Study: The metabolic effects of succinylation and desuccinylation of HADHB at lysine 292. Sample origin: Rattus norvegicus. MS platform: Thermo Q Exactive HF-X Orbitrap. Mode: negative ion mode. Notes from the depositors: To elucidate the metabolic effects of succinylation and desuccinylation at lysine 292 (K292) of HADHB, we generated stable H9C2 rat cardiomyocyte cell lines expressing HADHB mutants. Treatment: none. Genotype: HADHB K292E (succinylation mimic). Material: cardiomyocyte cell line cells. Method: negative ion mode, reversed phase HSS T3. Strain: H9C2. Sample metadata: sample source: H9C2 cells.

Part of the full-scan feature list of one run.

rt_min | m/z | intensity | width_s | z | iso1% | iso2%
5.78 | 197.1181 | 2.5e7 | 4 | 1 | 10 | -
5.78 | 193.0857 | 6.8e6 | 4 | - | - | -
5.80 | 251.1279 | 7.4e6 | 9 | 1 | 16 | -
5.82 | 243.1603 | 9.8e6 | 5 | 1 | 17 | -
5.83 | 197.0201 | 3.1e7 | 5 | 1 | 7 | -
5.85 | 274.2016 | 8.5e6 | 3 | - | - | -
5.85 | 241.1440 | 6.8e6 | 5 | - | - | -
5.88 | 143.1067 | 2.3e7 | 5 | - | - | -
5.88 | 270.2072 | 1.0e7 | 4 | 1 | 16 | -
5.88 | 276.1592 | 6.4e6 | 3 | - | - | -
5.89 | 239.0592 | 1.7e9 | 4 | 1 | 17 | 10
5.89 | 223.0275 | 1.0e9 | 4 | 1 | 17 | 9
5.89 | 275.0369 | 1.8e7 | 5 | - | - | -
5.89 | 299.0800 | 1.5e7 | 4 | 1 | 19 | -
5.89 | 241.0396 | 1.2e7 | 4 | - | - | -
5.89 | 226.0239 | 9.6e6 | 4 | - | - | -
5.89 | 91.0213 | 8.7e6 | 4 | - | - | -
5.89 | 277.0332 | 8.5e6 | 5 | 1 | 20 | -
5.89 | 313.0782 | 7.0e6 | 4 | - | - | -
5.90 | 89.0234 | 3.2e7 | 24 | - | - | -
5.90 | 761.5787 | 1.2e7 | 22 | 1 | 47 | -
5.92 | 163.0754 | 2.2e7 | 4 | - | - | -
5.92 | 206.1171 | 1.3e7 | 4 | - | - | -
5.94 | 89.0234 | 2.8e7 | 6 | - | - | -
5.94 | 253.1438 | 1.9e7 | 4 | - | - | -
5.94 | 209.1539 | 1.3e7 | 4 | - | - | -
5.94 | 818.5955 | 7.4e6 | 4 | - | - | -
5.98 | 411.3056 | 1.1e9 | 6 | 1 | 36 | 8
5.98 | 823.6222 | 4.3e8 | 4 | 1 | 74 | 29
5.98 | 447.2800 | 1.2e8 | 5 | 1 | 43 | 36
5.98 | 471.3248 | 6.9e7 | 6 | 1 | 41 | 10
5.98 | 509.2840 | 3.2e7 | 6 | 1 | 35 | 10
5.98 | 91.5127 | 1.6e7 | 4 | - | - | -
5.98 | 410.3002 | 1.5e7 | 5 | - | - | -
5.98 | 845.5957 | 1.4e7 | 4 | 1 | 73 | -
5.98 | 822.6087 | 1.1e7 | 4 | - | - | -
5.98 | 91.6242 | 1.0e7 | 4 | - | - | -
5.98 | 827.6344 | 9.4e6 | 3 | - | - | -
5.98 | 102.8248 | 8.4e6 | 5 | - | - | -
5.98 | 474.2999 | 7.1e6 | 4 | 1 | 40 | -
